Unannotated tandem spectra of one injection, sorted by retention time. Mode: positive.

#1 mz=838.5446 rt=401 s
{57.0706, 2}
{60.0817, 2}
{71.0735, 4}
{71.0862, 4}
{73.0288, 2}
{79.0552, 2}
{86.0964, 59}
{87.0447, 2}
{87.1003, 2}
{125.0010, 4}
{146.9818, 33}
{184.0735, 100}
{185.0789, 3}
{241.1177, 2}
{320.9903, 2}
{383.1092, 2}
{433.9895, 2}
{485.4175, 2}
{655.4867, 20}
{656.5074, 11}
{657.5156, 2}
{779.5024, 7}

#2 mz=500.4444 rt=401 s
{85.8971, 6}
{90.9769, 6}
{147.9717, 7}
{164.0852, 8}
{165.0923, 11}
{256.2936, 7}
{366.7340, 7}
{389.7681, 8}
{430.3880, 42}
{456.2728, 8}
{500.4441, 100}

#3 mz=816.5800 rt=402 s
{55.0550, 3}
{57.0703, 4}
{60.0816, 2}
{69.0701, 5}
{71.0736, 2}
{71.0863, 3}
{81.0707, 3}
{83.0863, 3}
{85.1018, 1}
{86.0964, 28}
{87.1003, 2}
{95.0863, 2}
{97.1014, 4}
{111.1176, 1}
{125.0014, 4}
{146.9819, 29}
{184.0504, 2}
{184.0734, 100}
{185.0770, 8}
{186.0804, 2}
{633.5345, 2}
{757.5284, 2}

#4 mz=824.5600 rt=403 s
{57.0704, 1}
{64.0480, 1}
{81.0707, 2}
{86.0964, 34}
{104.1076, 2}
{125.0008, 2}
{131.1671, 1}
{146.9817, 21}
{157.8150, 1}
{162.9573, 7}
{184.0734, 100}
{185.0782, 5}
{198.0913, 3}
{249.7976, 2}
{450.7174, 2}
{715.7832, 2}

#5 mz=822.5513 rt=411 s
{57.0705, 2}
{60.0816, 2}
{69.0703, 1}
{71.0735, 2}
{81.0707, 2}
{83.0862, 2}
{85.1019, 2}
{86.0964, 52}
{87.1000, 2}
{95.0861, 3}
{125.0010, 7}
{146.9818, 37}
{162.9568, 2}
{184.0735, 100}
{185.0782, 4}
{198.0909, 2}
{244.7368, 2}
{639.4921, 11}
{640.5088, 5}
{640.6102, 2}
{763.5024, 5}
{768.8456, 1}

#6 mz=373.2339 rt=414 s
{90.9765, 100}
{165.0950, 6}
{212.9593, 7}
{288.9792, 6}
{327.2267, 89}
{328.2352, 11}
{373.2386, 13}

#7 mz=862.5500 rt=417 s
{67.0389, 6}
{71.0737, 7}
{79.0971, 7}
{86.0964, 74}
{109.1024, 7}
{129.8682, 6}
{129.8789, 6}
{146.9820, 100}
{184.0732, 63}
{304.3471, 7}
{346.7102, 6}
{525.3412, 8}
{597.5129, 8}
{679.4997, 8}

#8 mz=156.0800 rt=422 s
{56.0503, 1}
{58.0661, 2}
{73.0294, 24}
{86.0611, 7}
{86.0975, 3}
{102.0563, 1}
{112.0772, 2}
{112.1136, 5}
{116.0723, 1}
{139.0702, 1}
{156.0832, 100}

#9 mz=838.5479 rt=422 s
{59.0500, 2}
{60.0816, 2}
{67.0549, 2}
{69.0707, 1}
{71.0741, 2}
{71.0864, 2}
{73.0289, 2}
{81.0703, 2}
{86.0964, 46}
{95.0859, 1}
{109.1026, 2}
{125.0006, 3}
{146.9818, 35}
{164.8412, 1}
{184.0734, 100}
{377.2129, 1}
{458.7073, 2}
{655.4894, 15}
{656.5082, 7}
{657.5145, 2}
{779.4983, 2}

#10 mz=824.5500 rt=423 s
{60.0815, 2}
{70.0356, 1}
{71.0736, 2}
{71.0863, 2}
{73.9461, 1}
{85.1021, 1}
{86.0965, 36}
{87.1005, 2}
{88.8938, 1}
{88.9050, 1}
{88.9491, 2}
{95.0861, 2}
{125.0012, 8}
{146.9838, 26}
{162.9580, 6}
{184.0735, 100}
{185.0791, 6}
{262.7531, 1}

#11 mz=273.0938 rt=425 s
{53.9421, 1}
{87.0443, 2}
{88.0765, 2}
{150.1039, 3}
{163.1128, 1}
{273.0938, 100}

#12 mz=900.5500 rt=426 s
{57.0708, 3}
{67.0550, 4}
{70.9877, 3}
{71.0863, 4}
{83.0863, 5}
{86.0976, 66}
{92.0357, 3}
{95.0862, 7}
{97.1021, 4}
{146.9841, 100}
{184.0770, 31}
{322.6883, 3}
{473.5015, 4}
{649.5262, 4}
{718.5276, 4}
{739.5443, 4}

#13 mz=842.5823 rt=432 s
{55.0550, 2}
{57.0706, 4}
{60.0812, 2}
{67.0550, 2}
{71.0861, 2}
{81.0704, 4}
{83.0859, 3}
{84.0345, 2}
{86.0964, 37}
{87.1006, 2}
{91.9283, 2}
{97.1015, 2}
{109.1021, 2}
{146.9818, 34}
{184.0734, 100}
{185.0779, 2}
{201.0642, 2}
{259.1190, 2}
{336.4104, 2}
{523.5137, 2}
{639.4329, 2}

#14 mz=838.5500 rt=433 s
{57.0705, 1}
{60.0814, 1}
{69.0706, 1}
{71.0738, 2}
{71.0861, 2}
{81.0705, 1}
{83.0865, 1}
{86.0964, 47}
{87.1008, 1}
{95.0863, 2}
{125.0008, 2}
{146.9818, 36}
{180.9241, 1}
{184.0734, 100}
{185.0640, 1}
{185.0794, 6}
{229.9496, 1}
{263.8466, 1}
{399.8722, 2}
{655.4914, 13}
{656.4991, 3}
{779.4945, 5}

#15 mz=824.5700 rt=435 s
{50.9899, 1}
{86.0964, 33}
{95.0858, 1}
{125.0012, 3}
{146.9816, 21}
{162.9574, 3}
{183.0913, 1}
{184.0734, 100}
{185.0795, 6}
{232.0268, 2}
{234.7478, 1}
{286.7537, 2}
{623.9777, 2}
{640.5041, 2}
{702.8541, 2}

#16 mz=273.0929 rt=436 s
{90.9775, 1}
{96.9376, 2}
{118.1553, 1}
{127.9210, 2}
{273.0941, 100}

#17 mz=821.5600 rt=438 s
{57.0707, 4}
{60.0813, 1}
{67.0549, 2}
{71.0736, 2}
{71.0861, 1}
{81.0706, 4}
{86.0965, 45}
{87.1000, 2}
{95.0863, 4}
{97.1020, 1}
{109.1023, 1}
{125.0016, 5}
{146.9818, 43}
{162.9557, 8}
{184.0735, 100}
{185.0791, 5}
{371.1729, 1}
{625.5234, 1}
{637.4907, 1}
{638.4852, 1}
{639.5118, 6}
{640.5142, 2}

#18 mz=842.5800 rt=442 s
{60.0819, 1}
{67.0549, 1}
{69.0708, 2}
{71.0735, 1}
{71.0863, 2}
{81.0705, 3}
{83.0859, 2}
{86.0964, 34}
{91.0552, 2}
{95.0861, 3}
{104.1013, 2}
{109.9203, 1}
{125.0012, 3}
{146.9819, 41}
{147.8415, 2}
{166.9537, 2}
{184.0734, 100}
{185.0783, 3}
{429.4170, 2}

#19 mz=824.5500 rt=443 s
{64.9966, 1}
{71.0734, 2}
{81.0704, 2}
{86.0964, 32}
{87.1003, 2}
{104.1077, 1}
{125.0008, 5}
{146.9818, 24}
{162.9578, 6}
{184.0734, 100}
{185.0795, 7}
{286.3199, 1}
{364.9024, 1}
{527.9086, 1}
{674.1788, 2}
{683.2977, 1}
{800.5765, 2}

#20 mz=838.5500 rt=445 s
{57.0705, 2}
{60.0814, 2}
{71.0737, 5}
{71.0861, 1}
{81.0703, 3}
{86.0964, 47}
{87.0446, 5}
{95.0862, 2}
{97.1018, 2}
{121.1022, 2}
{125.0009, 3}
{146.9817, 37}
{184.0733, 100}
{185.0797, 7}
{367.2799, 2}
{397.0175, 2}
{655.4879, 13}
{656.5092, 7}
{719.6166, 2}
{779.4990, 3}
{780.4970, 2}
{781.5007, 2}

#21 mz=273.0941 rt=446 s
{87.0446, 1}
{150.1043, 2}
{164.8915, 1}
{246.7879, 1}
{256.2693, 1}
{273.0938, 100}

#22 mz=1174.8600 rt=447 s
{55.0547, 2}
{60.0816, 3}
{67.0550, 3}
{71.0864, 2}
{86.0963, 32}
{95.0858, 3}
{97.0654, 2}
{103.9775, 2}
{109.1017, 3}
{146.9818, 58}
{184.0734, 100}
{185.0790, 4}
{254.9349, 3}
{471.4704, 3}
{598.6520, 2}
{625.0896, 3}
{642.3118, 2}
{810.7049, 3}
{838.8053, 3}

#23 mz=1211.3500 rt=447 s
{57.0705, 4}
{67.0548, 3}
{71.0737, 3}
{71.0863, 3}
{77.8753, 2}
{79.0548, 3}
{81.0705, 5}
{86.0964, 75}
{95.0863, 5}
{146.9818, 100}
{147.9877, 3}
{184.0738, 43}
{198.0916, 7}
{257.1619, 4}
{454.1683, 3}
{522.1113, 3}
{621.4956, 5}
{623.4875, 4}
{718.6891, 3}
{784.2617, 4}
{989.5904, 4}

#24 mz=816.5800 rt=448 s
{55.0550, 2}
{57.0703, 4}
{60.0816, 2}
{67.0550, 2}
{69.0701, 5}
{71.0736, 2}
{71.0859, 4}
{81.0707, 2}
{83.0855, 4}
{85.1020, 2}
{86.0964, 30}
{95.0863, 2}
{97.1010, 4}
{104.1075, 2}
{109.1021, 2}
{124.9999, 6}
{146.9819, 28}
{184.0511, 3}
{184.0734, 100}
{185.0772, 8}
{186.0804, 2}
{621.4976, 2}

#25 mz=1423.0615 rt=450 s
{69.0708, 3}
{82.0319, 3}
{82.9652, 3}
{85.1013, 3}
{86.0965, 56}
{95.0864, 4}
{123.1179, 4}
{132.1719, 3}
{133.8874, 3}
{146.9819, 100}
{313.2755, 4}
{324.9632, 4}
{599.5135, 3}
{621.4893, 26}
{622.5000, 11}
{1236.4658, 3}
{1237.2246, 4}

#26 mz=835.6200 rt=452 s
{57.0707, 4}
{67.0550, 2}
{71.0736, 4}
{71.0861, 2}
{79.0545, 1}
{81.0707, 4}
{86.0964, 58}
{87.1005, 4}
{95.0860, 3}
{107.0867, 1}
{125.0011, 4}
{146.9818, 76}
{147.9864, 1}
{184.0733, 100}
{185.0790, 6}
{630.5580, 1}
{651.5430, 6}
{652.5253, 2}
{652.6182, 7}
{653.6147, 2}
{775.5447, 1}
{776.5956, 2}

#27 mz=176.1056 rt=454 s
{54.0346, 1}
{67.0189, 2}
{67.0424, 2}
{68.0499, 5}
{82.0526, 34}
{86.0245, 1}
{88.0223, 8}
{93.0455, 6}
{94.0525, 18}
{95.0604, 15}
{96.0690, 2}
{107.9677, 3}
{108.0693, 8}
{109.0408, 2}
{120.0567, 3}
{134.0713, 42}
{135.0793, 100}
{136.0498, 2}
{136.0847, 10}
{153.0914, 6}
{161.0840, 7}
{176.1055, 70}

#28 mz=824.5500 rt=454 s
{60.0815, 1}
{71.0733, 1}
{81.0702, 1}
{86.0965, 32}
{125.0011, 5}
{146.9819, 17}
{162.9568, 4}
{184.0735, 100}
{185.0795, 6}
{351.9981, 1}
{352.4075, 2}
{640.5020, 1}
{765.4943, 2}

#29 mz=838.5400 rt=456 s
{60.0814, 1}
{67.0548, 1}
{71.0861, 3}
{73.0291, 2}
{81.0705, 2}
{86.0964, 48}
{87.1004, 1}
{95.0862, 2}
{125.0015, 5}
{132.8966, 1}
{146.9819, 28}
{184.0734, 100}
{185.0792, 5}
{226.9542, 1}
{321.3877, 1}
{569.8928, 1}
{621.4911, 4}
{655.4897, 12}
{656.5092, 7}
{779.4921, 4}
{780.5014, 3}
{788.4910, 1}

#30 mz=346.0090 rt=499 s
{70.0656, 14}
{98.9136, 6}
{112.0994, 100}
{114.9363, 12}
{130.9695, 7}
{172.0311, 10}
{217.0283, 11}
{235.2249, 7}
{302.0242, 52}
{322.8661, 8}
{346.0136, 10}

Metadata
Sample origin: Homo sapiens
Acquired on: Q Exactive
Preparation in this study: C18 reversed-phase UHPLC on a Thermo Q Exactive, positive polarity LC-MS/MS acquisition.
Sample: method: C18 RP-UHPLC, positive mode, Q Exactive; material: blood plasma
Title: ONR HumanStudy
